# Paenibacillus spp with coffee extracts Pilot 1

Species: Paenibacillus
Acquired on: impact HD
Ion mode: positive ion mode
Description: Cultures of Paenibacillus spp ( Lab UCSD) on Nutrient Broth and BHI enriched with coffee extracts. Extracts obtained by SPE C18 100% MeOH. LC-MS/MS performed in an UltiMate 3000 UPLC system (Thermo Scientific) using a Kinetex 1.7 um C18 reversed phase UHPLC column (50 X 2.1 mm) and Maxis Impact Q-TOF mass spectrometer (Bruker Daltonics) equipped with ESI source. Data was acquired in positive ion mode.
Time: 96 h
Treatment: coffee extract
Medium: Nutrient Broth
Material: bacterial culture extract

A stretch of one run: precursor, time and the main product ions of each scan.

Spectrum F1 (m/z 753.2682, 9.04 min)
strong (>30%): 753.267
medium (5-30%): 685.437 686.443 738.759 739.008 739.260 749.762 750.017 750.267 750.514

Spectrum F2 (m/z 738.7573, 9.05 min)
strong (>30%): 738.757
medium (5-30%): 723.996 724.247 724.495 724.747 725.002 735.263 735.499
weak (<5%): 735.008 735.750

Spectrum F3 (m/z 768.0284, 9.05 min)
strong (>30%): 685.437 686.438 723.994 724.248 724.496 724.747 753.270 753.518 764.518 768.032

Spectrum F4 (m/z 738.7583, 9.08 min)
strong (>30%): 724.247 738.756
medium (5-30%): 723.993 724.500 724.751 735.258 735.506 735.756 736.499
weak (<5%): 724.998

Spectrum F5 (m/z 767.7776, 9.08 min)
strong (>30%): 685.437 686.438 723.997 724.248 724.495 724.749 753.267 753.520 764.524 767.779

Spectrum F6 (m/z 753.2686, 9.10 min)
strong (>30%): 753.267
medium (5-30%): 685.437 686.445 738.506 738.759 739.010 749.763 750.016 750.265 750.516

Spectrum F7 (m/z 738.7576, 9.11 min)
strong (>30%): 738.756
medium (5-30%): 723.994 724.247 724.497 724.754 725.001 735.254 735.509 735.760
weak (<5%): 496.322

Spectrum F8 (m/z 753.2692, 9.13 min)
strong (>30%): 753.268
medium (5-30%): 685.434 738.504 738.758 739.008 739.258 749.762 750.016 750.267 750.515

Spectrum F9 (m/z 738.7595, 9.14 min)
strong (>30%): 738.758
medium (5-30%): 519.255 723.998 724.249 724.495 724.748 725.007 735.256 735.502 735.756

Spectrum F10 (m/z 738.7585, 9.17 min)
strong (>30%): 738.759
medium (5-30%): 186.970 519.259 723.996 724.250 724.500 724.742 724.999 735.503
weak (<5%): 184.865

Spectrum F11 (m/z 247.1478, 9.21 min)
strong (>30%): 124.054 148.057
medium (5-30%): 165.086 184.865
weak (<5%): 80.910 104.955 107.024 120.045 149.058

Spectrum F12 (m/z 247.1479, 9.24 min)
strong (>30%): 124.054
medium (5-30%): 107.024 125.058 148.058 184.864
weak (<5%): 83.020 104.956 149.059 165.087

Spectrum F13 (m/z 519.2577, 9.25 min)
strong (>30%): 519.257
medium (5-30%): 184.864
weak (<5%): 104.956 123.084 228.964 242.828 262.847 444.377 446.394 447.398

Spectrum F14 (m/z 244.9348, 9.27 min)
strong (>30%): 124.054
medium (5-30%): 80.907 104.956 107.024 125.057 148.057 165.086 184.863
weak (<5%): 82.904 83.021

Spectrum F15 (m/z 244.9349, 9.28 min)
strong (>30%): 124.054
medium (5-30%): 80.907 83.019 104.956 107.025 125.056 148.057 165.085
weak (<5%): 82.905 184.865

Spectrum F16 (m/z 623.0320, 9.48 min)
strong (>30%): 477.985 540.003 558.014 623.031
medium (5-30%): 228.963 331.941 393.961 413.969 455.982 475.989

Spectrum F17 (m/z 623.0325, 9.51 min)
strong (>30%): 477.984 540.003 623.031
medium (5-30%): 331.940 393.963 413.969 415.965 455.981 475.990 558.015

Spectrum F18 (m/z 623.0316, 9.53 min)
strong (>30%): 477.985 540.003 558.015 623.031
medium (5-30%): 331.941 393.962 413.970 415.964 455.982 475.988

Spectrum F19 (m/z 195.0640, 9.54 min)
strong (>30%): 72.895 132.926 150.939
medium (5-30%): 70.915 90.909 114.913 138.035 142.923 155.945 168.953

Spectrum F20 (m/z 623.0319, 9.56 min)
strong (>30%): 477.984 540.003 558.015 623.032
medium (5-30%): 331.941 393.961 413.968 415.965 455.981 475.989

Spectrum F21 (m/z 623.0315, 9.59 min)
strong (>30%): 477.985 540.003 558.014 623.030
medium (5-30%): 331.941 393.961 413.969 415.963 455.981 475.989

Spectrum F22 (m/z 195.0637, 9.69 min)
strong (>30%): 72.895 132.926 138.035 150.939
medium (5-30%): 70.915 90.909 114.913 142.923 155.945 195.063

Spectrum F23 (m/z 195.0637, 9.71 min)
strong (>30%): 72.894 132.926 138.035 150.940
medium (5-30%): 70.915 110.036 114.913 142.924 155.946 168.953

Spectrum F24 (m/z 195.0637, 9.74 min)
strong (>30%): 72.895 132.927 138.035 150.940
medium (5-30%): 70.915 90.909 110.036 142.924 168.952 195.064

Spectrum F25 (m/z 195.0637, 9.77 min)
strong (>30%): 72.895 132.927 138.035 150.940
medium (5-30%): 70.915 110.036 114.913 123.009 142.924 195.063

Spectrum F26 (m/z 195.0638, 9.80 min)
strong (>30%): 72.895 132.926 138.035 150.940
medium (5-30%): 70.915 110.036 123.010 142.924 155.946 195.063

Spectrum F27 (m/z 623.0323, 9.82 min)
strong (>30%): 477.984 540.004 558.015 623.032
medium (5-30%): 331.941 393.962 413.969 415.965 455.981 475.989

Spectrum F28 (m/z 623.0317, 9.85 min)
strong (>30%): 477.985 540.004 558.015 623.032
medium (5-30%): 331.942 393.961 413.969 415.965 455.982 475.988

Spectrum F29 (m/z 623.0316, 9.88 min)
strong (>30%): 477.984 540.003 558.014 623.032
medium (5-30%): 331.942 393.962 413.969 415.965 455.981 475.988

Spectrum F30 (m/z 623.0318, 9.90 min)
strong (>30%): 477.984 540.003 558.014 623.031
medium (5-30%): 331.941 393.962 413.969 415.966 455.981 475.989

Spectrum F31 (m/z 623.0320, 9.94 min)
strong (>30%): 477.984 540.003 558.014 623.031
medium (5-30%): 331.942 393.962 413.969 415.965 455.982 475.989
